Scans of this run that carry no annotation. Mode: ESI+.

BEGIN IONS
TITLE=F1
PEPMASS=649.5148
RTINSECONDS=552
151.0918 56
165.1083 49
180.0948 54
194.1116 46
220.1275 892
221.1311 97
279.2305 52
296.2574 55
318.2391 579
319.2431 136
332.2196 52
334.2146 89
334.2349 184
336.2500 999
337.2536 224
338.2292 48
350.2299 54
352.2446 87
END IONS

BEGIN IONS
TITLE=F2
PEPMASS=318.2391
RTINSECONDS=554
109.0956 306
133.0953 375
133.9227 249
135.9228 393
140.9823 467
149.0910 236
151.1427 350
155.1019 633
155.9909 728
170.0056 350
172.1285 487
173.1306 260
183.0291 254
183.9987 318
219.1710 390
255.2309 498
256.2330 380
318.2401 999
END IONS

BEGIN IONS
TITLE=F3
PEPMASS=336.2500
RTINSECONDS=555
220.1274 999
221.1303 124
277.2627 41
278.2457 224
295.2731 230
296.2759 51
END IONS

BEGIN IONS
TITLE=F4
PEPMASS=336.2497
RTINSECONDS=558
119.0826 91
121.0946 63
123.1106 66
170.1124 57
183.1342 125
186.2170 91
193.1552 50
200.8646 76
201.1588 49
206.1110 545
207.1141 76
220.1276 999
221.1308 166
277.2619 177
278.2459 239
295.2710 157
297.2888 63
336.2510 87
END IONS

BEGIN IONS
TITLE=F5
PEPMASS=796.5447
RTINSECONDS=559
133.0810 249
177.1089 229
233.1865 371
259.2050 155
277.2148 826
278.2176 235
279.2311 245
296.2556 249
318.2397 999
319.2413 228
351.1833 195
352.1747 142
352.2230 146
364.2452 155
386.1548 142
388.1538 150
391.3419 207
506.5314 164
END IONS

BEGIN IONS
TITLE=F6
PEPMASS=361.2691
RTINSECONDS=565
121.0987 255
125.0905 334
142.1181 244
147.1126 253
153.0853 412
155.1010 700
161.1289 348
165.1231 259
170.1123 381
193.1546 236
219.2072 504
227.1948 209
243.2085 315
261.2193 658
263.2331 313
318.2398 876
320.2541 700
358.3465 999
END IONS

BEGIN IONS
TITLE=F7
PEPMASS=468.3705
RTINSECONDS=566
141.9541 185
154.1182 197
170.1137 423
171.1441 205
172.1290 218
179.1400 199
184.0163 183
245.2219 180
261.2185 170
263.2348 304
265.2507 283
277.2158 239
279.2287 324
280.2618 177
282.2771 999
296.2560 230
296.9974 184
318.2382 293
END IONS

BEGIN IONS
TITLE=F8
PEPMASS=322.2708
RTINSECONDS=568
121.0963 195
133.0964 204
135.1113 254
147.1119 236
154.1202 145
161.1273 308
163.1428 140
165.1584 126
175.1440 362
184.2025 172
186.2172 999
215.8859 174
219.2082 139
230.8613 183
242.7983 137
245.2258 194
260.8112 123
319.2421 137
END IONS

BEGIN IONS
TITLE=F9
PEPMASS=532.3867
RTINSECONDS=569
155.1026 155
165.1089 144
172.1288 154
194.1105 180
206.1108 156
220.1263 272
222.1423 177
233.1873 199
236.1227 152
242.1714 218
270.2408 193
277.2139 360
279.2295 159
280.2612 242
281.2661 141
318.2402 999
319.2436 257
349.1695 154
END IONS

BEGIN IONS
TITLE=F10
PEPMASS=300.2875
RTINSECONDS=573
121.0967 137
127.1058 83
131.0803 72
135.1119 308
149.1271 88
153.1228 88
155.1381 163
156.1408 84
167.1390 77
169.1181 999
170.1217 474
172.8572 106
182.1583 74
189.8610 84
212.2334 111
240.2668 97
282.2766 71
298.3461 314
END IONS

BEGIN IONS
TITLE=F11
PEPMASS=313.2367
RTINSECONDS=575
169.1180 178
172.1294 152
247.2034 609
249.2178 163
255.2294 322
261.2193 457
275.1988 589
277.2148 868
278.2176 173
279.2305 814
280.2337 161
292.2252 222
293.2095 999
294.2129 242
294.2408 198
295.2248 502
296.2571 300
310.2350 167
END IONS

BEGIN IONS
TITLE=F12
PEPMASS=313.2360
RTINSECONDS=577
119.0811 332
133.0964 335
149.0919 252
153.0859 280
155.1016 388
159.1117 422
161.1279 304
163.1066 239
165.1230 343
169.1177 309
177.1231 207
179.1376 411
183.1335 206
237.8744 283
247.2035 999
248.2066 328
255.2296 733
293.1722 457
END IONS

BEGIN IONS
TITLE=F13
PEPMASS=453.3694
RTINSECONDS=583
139.0699 214
147.1128 93
155.1020 173
156.0975 999
157.0999 93
161.1272 88
170.1130 63
174.1075 81
184.0141 62
239.1460 65
245.2232 192
246.2258 84
263.2352 190
264.2360 81
280.2621 249
281.2476 77
281.2648 66
349.1678 66
END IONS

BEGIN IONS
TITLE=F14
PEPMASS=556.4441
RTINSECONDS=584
133.0800 931
155.1027 255
177.1085 999
194.1110 316
201.1084 535
220.1279 195
225.1089 373
261.2185 240
270.2430 270
277.2151 200
283.1734 210
283.2613 214
311.2925 802
318.2393 423
340.3226 326
366.2606 317
369.2270 211
371.2273 778
END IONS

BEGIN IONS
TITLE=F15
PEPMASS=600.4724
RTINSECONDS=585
133.0807 305
177.1081 261
194.1122 68
215.1242 831
216.1291 69
225.0417 64
227.1967 73
263.2364 57
288.2520 93
290.2078 184
311.2934 999
312.2968 174
318.2401 605
319.2417 174
320.2536 64
332.2171 66
415.2550 148
416.2592 68
END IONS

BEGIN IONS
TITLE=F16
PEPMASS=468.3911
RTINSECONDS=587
133.0809 999
155.1016 685
170.1137 902
172.1298 359
177.1080 712
195.1184 189
239.1457 357
245.2235 290
263.2359 235
279.2305 342
280.2621 310
283.1729 838
296.2570 226
311.2942 263
328.3209 212
368.3514 808
369.3557 360
466.5012 206
END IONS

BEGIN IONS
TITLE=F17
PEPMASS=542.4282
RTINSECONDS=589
133.0808 522
155.1008 204
177.1077 210
194.1112 204
215.1254 269
245.2250 492
262.0264 211
263.2350 547
277.2126 380
282.2780 450
283.2611 999
309.1483 201
318.2395 642
319.2395 250
320.2553 364
327.2003 281
351.1838 198
354.3004 913
END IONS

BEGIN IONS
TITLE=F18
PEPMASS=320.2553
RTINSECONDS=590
135.1123 265
135.9219 274
139.0694 209
155.1029 212
169.0128 199
172.1286 303
173.0092 238
183.8612 192
200.8655 189
217.8561 201
219.1711 999
244.0471 310
255.2303 676
256.2321 439
301.1405 524
317.1937 328
318.2395 440
318.3120 502
END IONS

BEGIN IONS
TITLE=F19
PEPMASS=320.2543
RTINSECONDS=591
119.0793 293
154.9990 205
155.1020 272
155.1395 203
161.1284 195
172.1280 242
183.9987 272
194.1103 242
200.8631 211
219.1712 999
220.1756 187
225.0398 194
255.2299 628
256.2328 264
279.0915 216
301.1422 345
318.2370 436
320.2562 233
END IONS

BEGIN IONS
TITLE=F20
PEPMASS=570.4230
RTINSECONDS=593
149.0185 66
215.1249 667
216.1284 106
227.1973 275
283.2621 41
284.2926 80
290.2069 55
301.1406 45
311.2937 999
312.2967 209
318.2399 85
379.0842 41
383.2440 156
504.5148 49
END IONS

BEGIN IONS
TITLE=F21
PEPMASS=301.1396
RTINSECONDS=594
119.0831 239
121.0968 585
133.0974 294
135.1108 530
142.1177 263
150.1306 262
155.1024 252
158.0060 242
168.1420 234
169.1174 539
170.1216 362
189.8600 323
207.8729 234
212.2336 999
217.0489 273
240.2666 257
245.0601 298
282.2767 352
END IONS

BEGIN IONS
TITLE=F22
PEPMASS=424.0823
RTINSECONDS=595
149.0186 580
149.9711 139
150.0220 52
177.9665 140
193.9620 116
195.9770 44
219.9620 74
221.9579 999
222.9612 107
227.1973 179
239.9692 91
245.9963 63
248.9462 270
249.9483 42
256.2619 58
266.9565 79
278.0222 109
324.3248 93
END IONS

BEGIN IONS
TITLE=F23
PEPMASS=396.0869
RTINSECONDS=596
149.0190 96
149.9712 57
177.9667 49
193.9631 56
204.9550 46
221.9575 196
227.1975 999
228.2010 182
248.9459 68
296.2943 58
311.2932 435
312.2965 46
END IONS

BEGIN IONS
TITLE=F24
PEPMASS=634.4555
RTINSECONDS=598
133.0805 203
165.0862 86
177.1078 187
191.1032 49
209.1140 75
220.1275 61
247.2032 326
248.2064 69
273.2197 62
291.2300 712
292.2331 172
302.2422 53
318.2392 999
319.2427 268
320.2526 118
335.2570 63
336.2504 148
366.2607 44
END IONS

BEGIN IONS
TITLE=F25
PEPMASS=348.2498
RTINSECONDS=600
137.1019 109
170.0060 88
227.1980 634
228.2005 83
229.0301 78
236.1218 150
245.0600 158
245.0794 154
245.2241 88
246.2284 87
247.0756 999
263.0700 101
265.0886 151
266.0886 79
283.2618 133
291.0658 817
292.0702 227
309.0785 365
END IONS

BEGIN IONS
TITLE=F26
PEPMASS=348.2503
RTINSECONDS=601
137.1017 203
155.1017 195
172.8572 89
222.1044 82
227.1980 263
236.1210 146
245.0605 229
245.2247 90
247.0751 999
248.0784 140
265.0870 154
283.2630 109
284.2647 102
291.0661 610
302.2429 320
303.2476 79
309.0783 116
346.3457 121
END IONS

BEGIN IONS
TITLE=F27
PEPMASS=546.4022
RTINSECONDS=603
121.0599 65
133.0806 252
147.0759 64
165.0865 306
177.1077 230
209.1137 195
220.1272 105
221.1329 52
247.2029 698
248.2064 148
273.2202 75
291.2300 999
292.2328 173
302.2435 127
318.2388 101
335.2569 45
403.2330 126
404.2375 53
END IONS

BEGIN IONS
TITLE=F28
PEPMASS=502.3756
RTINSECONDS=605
121.0604 44
133.0802 73
165.0864 121
177.1079 48
209.1140 73
228.2289 74
239.2341 70
247.2032 231
248.2059 58
256.2615 99
266.2825 364
267.2856 79
268.2979 999
269.3010 73
291.2303 260
292.2329 62
318.2387 81
359.2062 72
END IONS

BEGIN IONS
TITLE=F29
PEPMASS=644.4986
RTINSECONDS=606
133.0805 55
177.1076 82
302.2441 310
303.2474 50
318.2393 999
319.2425 207
320.2523 49
END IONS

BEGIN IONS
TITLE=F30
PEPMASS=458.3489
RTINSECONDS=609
121.0604 313
133.0808 350
149.0902 185
165.0869 599
177.1069 248
184.1280 127
209.1137 400
228.2293 999
229.2311 286
247.2028 954
248.2073 163
277.2161 160
280.2623 150
291.1107 157
291.2301 598
292.2314 154
315.1801 410
339.3248 128
END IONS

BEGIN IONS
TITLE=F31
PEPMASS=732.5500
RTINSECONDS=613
133.0809 744
177.1076 999
194.1111 917
221.1344 545
225.0402 568
228.0486 292
239.0570 395
248.0093 396
262.0282 523
264.0257 301
279.2313 317
302.2433 657
318.2396 685
368.1752 290
406.1654 321
422.3248 568
633.4562 719
649.1543 410
END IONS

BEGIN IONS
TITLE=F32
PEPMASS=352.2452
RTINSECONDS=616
131.0808 181
137.1020 190
141.0854 192
180.0957 192
182.1490 217
192.0964 271
194.1106 999
206.1098 173
210.1049 204
236.1232 360
248.1240 231
249.8293 192
254.8664 281
275.1988 250
289.7894 281
293.2089 259
307.8002 221
350.2319 176
END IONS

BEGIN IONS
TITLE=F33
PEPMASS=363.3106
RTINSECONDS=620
121.0990 85
140.9846 116
160.9850 72
161.0933 67
169.0128 85
194.1121 194
206.1134 109
210.1071 86
220.1272 175
244.1535 78
256.2601 77
266.1277 66
316.2235 75
318.2391 539
320.2544 999
321.2575 157
327.2733 66
360.2498 93
END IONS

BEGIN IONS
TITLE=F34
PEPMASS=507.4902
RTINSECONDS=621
149.1277 46
163.1433 43
219.2074 352
220.2104 63
237.2183 292
238.2218 70
239.2330 56
254.2454 999
255.2484 189
256.2605 83
266.2823 159
268.2980 695
269.3013 122
504.5163 56
END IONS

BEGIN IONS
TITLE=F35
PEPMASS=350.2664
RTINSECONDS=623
109.0959 167
136.0684 101
137.1018 100
150.0837 107
155.1019 704
170.0067 234
171.0986 98
172.1291 192
192.0964 100
194.1115 999
194.1341 97
195.1171 135
227.1979 132
234.1090 101
236.1228 264
247.0770 103
248.1225 216
304.2577 96
END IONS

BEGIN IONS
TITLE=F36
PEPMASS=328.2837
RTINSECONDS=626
121.0082 208
121.0964 446
123.1115 231
125.0908 325
128.1017 281
135.1116 999
139.1067 429
149.1280 759
153.1226 276
156.1340 214
163.1436 512
177.1595 329
191.1753 311
240.2655 821
247.2393 779
265.2509 669
282.2777 846
326.3774 515
END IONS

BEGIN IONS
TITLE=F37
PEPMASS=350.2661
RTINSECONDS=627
137.1018 453
154.1174 513
155.1025 488
155.9892 278
194.1109 999
200.8633 345
222.1070 368
227.1968 398
236.1217 592
246.1425 335
247.0752 432
249.1260 270
254.8651 497
276.1534 389
285.2707 585
291.0644 351
304.1851 259
304.2592 516
END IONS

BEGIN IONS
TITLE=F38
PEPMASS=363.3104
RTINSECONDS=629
129.0144 116
135.0751 86
151.1068 95
155.1018 144
165.1599 124
179.1390 104
183.1354 91
184.0228 114
194.1117 185
241.2130 86
244.1543 177
273.1889 98
280.1482 122
318.2387 388
319.2412 146
320.2552 999
321.2592 274
360.3604 225
END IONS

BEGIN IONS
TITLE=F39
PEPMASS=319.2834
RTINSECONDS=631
121.0075 135
133.9236 156
135.9215 133
147.1117 127
155.1016 262
155.9922 168
158.0058 139
190.8759 138
215.8632 257
219.1702 578
220.1736 135
222.1574 127
225.0419 229
235.8500 140
244.0452 252
255.2302 999
256.2331 251
317.1897 194
END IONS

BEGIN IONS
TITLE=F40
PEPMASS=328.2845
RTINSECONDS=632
121.0087 486
121.0962 673
125.0905 304
133.0959 326
135.1115 807
139.1070 294
147.1124 370
149.1272 707
163.1430 528
165.1232 342
177.1593 288
215.8855 480
217.8820 300
240.2655 614
247.2401 477
265.2511 460
282.2784 739
326.3783 999
END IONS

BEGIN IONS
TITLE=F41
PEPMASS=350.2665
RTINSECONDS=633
122.0991 294
155.1022 999
155.9908 412
172.1288 448
180.0942 315
191.1396 299
194.1111 729
208.1272 461
227.1972 310
234.1072 322
246.1446 336
248.1235 624
249.1267 396
276.1547 354
291.0687 385
299.7847 569
304.1851 322
304.2587 391
END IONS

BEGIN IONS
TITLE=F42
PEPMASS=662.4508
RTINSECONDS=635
133.0810 451
165.0864 147
177.1074 359
205.1036 217
220.1279 200
247.2031 571
291.2305 999
292.2335 227
302.2442 223
318.2396 596
334.2348 215
336.2504 234
350.2662 222
364.2457 131
366.2612 267
495.2679 310
551.3311 302
662.4498 132
END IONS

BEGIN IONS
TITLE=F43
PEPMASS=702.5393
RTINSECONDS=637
133.0807 999
170.1138 127
177.1081 910
194.1105 157
205.1027 295
221.1362 223
247.2034 490
265.1630 123
283.1754 131
291.2310 740
292.2322 161
318.2393 276
320.2552 115
364.2467 165
366.2615 185
378.2263 122
424.4536 142
503.3077 336
END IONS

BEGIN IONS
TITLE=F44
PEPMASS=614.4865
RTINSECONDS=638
133.0808 666
165.0864 112
177.1080 716
178.1122 65
205.1034 95
209.1142 83
221.1349 169
247.2032 400
290.2069 64
291.2302 562
292.2328 98
318.2396 999
319.2421 206
335.2568 55
371.2271 64
415.2546 295
416.2572 62
447.2596 63
END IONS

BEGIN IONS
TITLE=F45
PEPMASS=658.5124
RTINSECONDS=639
133.0806 522
177.1081 492
194.1122 255
220.1274 340
245.2240 220
247.2031 264
263.2347 330
280.2615 301
291.2305 308
302.2438 546
318.2391 999
334.2345 308
336.2500 257
364.2445 224
366.2615 590
459.2818 209
495.2687 426
551.3306 394
END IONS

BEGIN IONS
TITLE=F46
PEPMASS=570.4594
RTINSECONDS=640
133.0807 999
165.0864 188
177.1078 983
178.1115 88
205.1029 89
209.1133 153
221.1350 175
247.2027 514
266.2820 165
283.1735 135
284.2935 273
291.2304 648
292.2336 123
327.2011 174
371.2277 542
372.2314 89
403.2327 127
504.5172 136
END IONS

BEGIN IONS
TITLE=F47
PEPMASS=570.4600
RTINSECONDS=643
133.0808 999
134.0840 94
165.0863 168
177.1080 965
178.1119 77
209.1137 131
221.1356 127
239.1459 77
247.2032 378
266.2827 171
283.1741 121
284.2934 268
291.2307 531
292.2339 90
327.2009 176
371.2278 635
403.2332 98
504.5171 131
END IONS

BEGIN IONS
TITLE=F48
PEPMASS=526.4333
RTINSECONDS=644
133.0808 999
134.0848 67
165.0861 145
177.1080 707
178.1115 64
195.1193 68
209.1138 107
221.1358 90
239.1465 160
247.2032 220
283.1738 198
291.2309 237
327.2006 611
328.2039 102
359.2066 120
END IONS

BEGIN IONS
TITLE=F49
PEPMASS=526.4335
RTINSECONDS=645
133.0807 999
134.0844 47
165.0862 156
177.1081 703
178.1104 48
195.1191 62
209.1137 105
221.1355 109
239.1464 168
247.2032 273
283.1740 195
291.2304 363
292.2339 56
327.2009 695
328.2042 123
359.2063 195
END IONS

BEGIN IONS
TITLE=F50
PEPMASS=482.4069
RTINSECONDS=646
133.0806 878
134.0843 85
165.0866 85
177.1079 604
195.1189 188
207.0288 92
223.0602 259
239.1458 308
247.2030 105
277.2148 73
281.0497 215
283.1737 942
284.1772 119
284.9496 118
291.2307 96
299.0602 97
315.1791 85
480.5157 999
END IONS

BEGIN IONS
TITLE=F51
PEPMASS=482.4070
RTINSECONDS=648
121.0596 55
133.0808 640
165.0866 168
170.1135 50
177.1078 512
195.1187 128
209.1137 93
221.1353 76
239.1460 171
247.2033 196
271.1524 45
277.2154 58
283.1739 621
284.1765 90
284.9504 115
291.2306 156
315.1788 163
480.5160 999
END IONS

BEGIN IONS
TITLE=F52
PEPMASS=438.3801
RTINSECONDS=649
133.0810 999
151.0916 140
154.1178 201
171.1448 137
177.1077 437
195.1189 298
198.1807 41
205.0501 41
239.1461 938
240.1497 60
247.2032 47
END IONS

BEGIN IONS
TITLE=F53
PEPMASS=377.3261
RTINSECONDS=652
133.0807 455
137.1024 164
155.1021 122
170.0067 125
190.0823 515
190.1554 138
195.1186 564
210.1066 156
251.0444 129
279.1605 102
301.1706 108
308.1991 134
332.2187 999
333.2234 99
334.2348 105
374.3017 104
374.3781 132
375.2482 98
END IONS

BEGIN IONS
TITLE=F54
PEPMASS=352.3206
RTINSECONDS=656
135.1116 481
137.1027 999
145.0961 436
149.1279 413
153.1231 633
161.1277 516
164.8692 423
172.1115 762
194.1113 865
204.0840 830
209.1865 523
236.1225 590
254.8653 646
293.2091 443
335.2947 538
349.1830 717
350.1855 438
350.2313 510
END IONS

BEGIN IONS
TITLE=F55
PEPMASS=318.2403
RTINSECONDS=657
119.0807 116
123.1107 132
133.9248 281
135.1098 135
155.1020 184
158.0064 115
170.0059 151
174.0002 136
199.1293 166
215.8617 122
219.1705 425
233.8530 232
244.0483 153
255.2299 999
256.2327 151
256.2602 211
316.2144 109
318.2389 325
END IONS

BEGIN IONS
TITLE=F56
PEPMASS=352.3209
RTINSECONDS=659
135.1118 897
137.1021 971
149.1277 568
151.0919 666
153.1228 708
161.1286 678
163.1434 678
164.8684 610
167.1380 943
194.1105 999
204.0862 568
222.1055 819
227.1982 557
236.1220 840
248.1235 622
254.8690 657
304.2592 640
350.2304 819
END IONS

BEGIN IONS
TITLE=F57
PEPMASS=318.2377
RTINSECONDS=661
119.0803 173
121.0957 260
133.9254 201
135.9217 165
145.0966 175
149.1282 169
161.1275 167
172.1285 225
184.0220 161
187.1088 167
219.1717 666
220.1766 189
233.8524 303
255.2293 999
256.2325 340
256.2600 479
298.2719 183
318.2378 455
END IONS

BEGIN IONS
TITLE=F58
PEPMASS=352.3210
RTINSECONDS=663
121.0967 365
135.0742 260
137.1024 999
151.0916 480
170.0078 247
173.1272 319
180.0954 294
194.1106 727
222.1077 473
234.1067 250
236.1230 529
248.1221 710
250.1398 294
254.8647 419
296.2932 291
310.3076 251
349.1857 330
350.2316 310
END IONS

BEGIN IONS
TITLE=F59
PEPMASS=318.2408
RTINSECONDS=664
121.0967 82
135.1126 87
135.9220 103
145.0960 105
155.1024 121
155.9904 230
172.1297 118
183.9975 114
203.1380 101
215.8605 209
219.1707 284
233.8521 138
255.2309 617
256.2334 220
256.2613 999
257.2668 131
298.2737 120
318.2385 304
END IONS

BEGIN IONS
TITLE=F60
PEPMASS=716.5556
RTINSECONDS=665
133.0805 639
177.1077 999
194.1109 150
221.1352 238
265.1631 109
279.2291 118
296.2587 89
302.2436 118
310.3095 154
318.2391 274
334.2334 109
352.1770 87
366.2613 215
374.3005 87
378.2243 109
424.4525 138
503.3074 213
694.6733 103
END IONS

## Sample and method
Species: Aspergillus oryzae
Mass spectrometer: impact II
Study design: Aspergillus oryzae RIB40 was cultured in three different media (YPD, AF6 and EG:JM) and profiled by LC-MS/MS. The design allows comparison of metabolite profiles across growth media.
Preparation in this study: Cultures in YPD, AF6 or EG:JM medium; some runs appear to be extracts with different solvents (ethyl acetate, butanol); Bruker impact II QTOF.
Strain: RIB40
Medium: EG:JM
Study: Aspergillus oryzae RIB40 in different media
